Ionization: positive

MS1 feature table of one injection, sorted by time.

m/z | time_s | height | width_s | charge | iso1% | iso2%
281.662 | 415 | 2.0e4 | 4 | 2 | 30 | -
608.324 | 415 | 8.5e3 | 3 | 1 | 34 | 9
273.917 | 415 | 3.9e3 | 3 | - | - | -
440.369 | 415 | 2.5e3 | 3 | - | - | -
124.959 | 415 | 2.6e3 | 15 | - | - | -
323.637 | 415 | 3.8e3 | 4 | - | - | -
476.368 | 415 | 2.7e3 | 3 | - | - | -
239.966 | 416 | 7.0e3 | 6 | - | - | -
273.914 | 416 | 4.1e3 | 7 | - | - | -
450.291 | 417 | 4.4e3 | 13 | 1 | 18 | -
256.954 | 417 | 2.9e3 | 9 | - | - | -
761.591 | 417 | 6.8e3 | 3 | - | - | -
312.362 | 417 | 7.4e3 | 3 | 1 | 26 | -
309.204 | 418 | 7.9e3 | 3 | 1 | 18 | -
400.378 | 418 | 6.8e3 | 3 | 1 | 28 | -
478.326 | 418 | 4.7e3 | 4 | 1 | 24 | -
217.107 | 418 | 6.3e3 | 4 | - | - | -
337.104 | 418 | 3.9e3 | 31 | - | - | -
297.240 | 419 | 4.6e3 | 5 | - | - | -
266.935 | 419 | 2.9e3 | 22 | - | - | -
115.963 | 419 | 5.4e3 | 73 | - | - | -
627.532 | 419 | 5.0e3 | 31 | 1 | 44 | -
126.989 | 419 | 3.2e3 | 16 | - | - | -
238.943 | 419 | 2.8e3 | 37 | - | - | -
688.519 | 419 | 4.9e3 | 4 | - | - | -
229.142 | 420 | 3.8e3 | 3 | - | - | -
644.493 | 420 | 6.7e3 | 4 | 1 | 30 | -
285.241 | 420 | 2.4e3 | 3 | - | - | -
101.951 | 421 | 1.0e4 | 1 | 1 | 9 | -
231.908 | 421 | 7.0e3 | 2 | - | - | -
151.035 | 421 | 6.6e3 | 18 | - | - | -
280.099 | 421 | 5.1e3 | 3 | - | - | -
100.111 | 421 | 4.4e3 | 2 | - | - | -
159.029 | 421 | 3.0e3 | 5 | - | - | -
550.387 | 421 | 9.8e3 | 4 | 1 | 27 | -
441.188 | 421 | 5.7e3 | 4 | - | - | -
502.381 | 421 | 3.7e3 | 2 | - | - | -
560.412 | 421 | 3.0e3 | 14 | - | - | -
566.275 | 421 | 1.5e4 | 3 | 1 | 31 | -
782.564 | 421 | 1.0e4 | 6 | 1 | 38 | -
448.289 | 421 | 5.0e3 | 3 | - | - | -
583.266 | 421 | 5.0e3 | 3 | 1 | 21 | -
572.370 | 421 | 4.8e3 | 3 | - | - | -
290.139 | 421 | 3.9e3 | 5 | - | - | -
261.650 | 421 | 3.9e3 | 3 | - | - | -
516.351 | 421 | 3.3e3 | 3 | - | - | -
589.174 | 421 | 2.7e3 | 5 | - | - | -
605.246 | 421 | 2.6e3 | 2 | - | - | -
620.193 | 421 | 2.4e3 | 2 | - | - | -
501.298 | 422 | 1.4e4 | 3 | 2 | 56 | -
538.243 | 422 | 1.4e4 | 4 | 1 | 26 | 39
269.643 | 422 | 1.2e4 | 4 | - | - | -
461.263 | 422 | 1.0e4 | 4 | 1 | 24 | 14
518.255 | 422 | 8.2e3 | 4 | 1 | 20 | -
600.467 | 422 | 7.1e3 | 3 | 1 | 29 | -
808.582 | 422 | 6.3e3 | 6 | 1 | 42 | 38
588.257 | 422 | 5.1e3 | 3 | - | - | -
500.242 | 422 | 4.4e3 | 4 | - | - | -
443.251 | 422 | 3.9e3 | 16 | - | - | -
258.130 | 422 | 3.8e3 | 9 | - | - | -
810.597 | 422 | 2.8e3 | 3 | - | - | -
279.612 | 422 | 2.7e3 | 4 | - | - | -
310.310 | 422 | 9.6e3 | 4 | 1 | 22 | -
273.166 | 422 | 5.2e3 | 2 | - | - | -
302.616 | 422 | 4.5e3 | 4 | - | - | -
482.838 | 422 | 3.8e3 | 2 | - | - | -
963.637 | 422 | 3.1e3 | 3 | 1 | 50 | -
124.958 | 422 | 2.5e3 | 44 | - | - | -
556.442 | 422 | 6.2e3 | 4 | 1 | 27 | -
279.092 | 422 | 1.3e4 | 92 | - | - | -
514.331 | 422 | 6.8e3 | 3 | 2 | 72 | -
541.293 | 422 | 6.3e3 | 3 | 2 | 53 | -
531.809 | 422 | 2.7e3 | 3 | - | - | -
533.807 | 422 | 2.5e3 | 3 | - | - | -
646.278 | 423 | 1.4e4 | 3 | 1 | 50 | -
177.957 | 423 | 3.3e3 | 6 | - | - | -
515.347 | 423 | 3.0e3 | 3 | - | - | -
491.793 | 423 | 2.5e3 | 4 | - | - | -
272.659 | 423 | 2.5e3 | 4 | - | - | -
530.378 | 423 | 1.7e4 | 3 | - | - | -
546.774 | 423 | 1.7e4 | 3 | - | - | -
184.072 | 423 | 6.7e3 | 3 | - | - | -
303.192 | 423 | 6.3e3 | 4 | 2 | 46 | -
388.204 | 423 | 2.7e3 | 4 | - | - | -
806.023 | 423 | 2.5e3 | 3 | - | - | -
500.798 | 423 | 2.4e3 | 3 | - | - | -
323.639 | 423 | 1.8e4 | 4 | 2 | 34 | -
614.336 | 423 | 9.2e3 | 4 | 1 | 31 | -
535.357 | 423 | 8.2e3 | 3 | 2 | 89 | -
294.189 | 423 | 7.8e3 | 4 | 2 | 46 | -
805.025 | 423 | 6.2e3 | 3 | 2 | 73 | -
283.175 | 423 | 4.3e3 | 5 | - | - | -
283.661 | 423 | 3.9e3 | 3 | - | - | -
808.024 | 423 | 3.8e3 | 2 | 1 | 61 | -
312.160 | 423 | 3.4e3 | 3 | 2 | 35 | -
526.173 | 423 | 3.3e3 | 2 | - | - | -
571.304 | 423 | 3.0e3 | 3 | 2 | 69 | -
580.296 | 423 | 2.5e3 | 2 | - | - | -
592.345 | 424 | 1.2e4 | 4 | 1 | 36 | 21
626.303 | 424 | 1.0e4 | 4 | 1 | 26 | -
